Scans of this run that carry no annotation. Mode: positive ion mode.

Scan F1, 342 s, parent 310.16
66.96,70
152.94,88
183.10,66
195.07,65
208.13,89
256.03,71
257.17,65
267.13,68
267.25,65
310.18,999

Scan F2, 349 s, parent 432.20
219.00,5
226.95,6
329.30,6
351.43,6
353.23,13
396.25,11
432.11,8
432.23,999

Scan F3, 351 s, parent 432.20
147.08,7
226.95,6
331.14,5
353.23,14
354.24,5
396.26,7
432.23,999
432.29,7

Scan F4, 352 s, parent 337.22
165.09,75
202.04,50
202.32,51
206.12,77
258.28,58
268.13,51
326.17,52
335.22,134
337.19,122
337.24,999

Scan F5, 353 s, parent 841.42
226.96,105
296.99,99
362.93,89
432.23,999
433.23,314
434.22,268
435.23,101
459.16,89
708.86,101
721.07,103

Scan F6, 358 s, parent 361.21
158.96,73
165.06,51
188.92,42
265.46,43
297.05,53
300.94,52
318.15,41
359.17,63
361.17,85
361.24,999

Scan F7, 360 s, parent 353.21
116.06,101
151.04,640
171.17,103
243.57,105
277.22,135
292.93,101
303.20,277
335.22,133
351.28,151
353.23,999

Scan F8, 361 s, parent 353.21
151.02,128
151.04,560
168.04,118
237.18,193
263.20,169
282.91,137
303.19,231
319.22,225
351.29,175
353.23,999

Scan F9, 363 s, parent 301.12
145.47,105
161.10,83
190.62,110
214.97,83
220.94,78
245.07,78
258.03,80
262.16,80
274.59,85
301.14,999

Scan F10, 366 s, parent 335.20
248.48,17
254.87,15
255.17,15
287.13,15
303.03,16
303.19,67
315.18,18
319.31,18
335.12,49
335.22,999

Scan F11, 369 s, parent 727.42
128.96,41
174.10,38
191.52,40
226.95,58
238.00,38
270.20,44
302.15,39
725.21,40
727.09,51
727.46,999

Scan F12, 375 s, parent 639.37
68.49,101
136.97,76
216.08,71
217.13,67
226.95,79
477.85,91
564.82,93
601.96,76
619.42,67
639.41,999

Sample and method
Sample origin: Cyanobacteria
Instrument: maXis
Preparation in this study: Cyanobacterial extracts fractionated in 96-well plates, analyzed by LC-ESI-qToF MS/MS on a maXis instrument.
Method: LC-ESI-qToF MS/MS, maXis
Study: Cyanobacteria
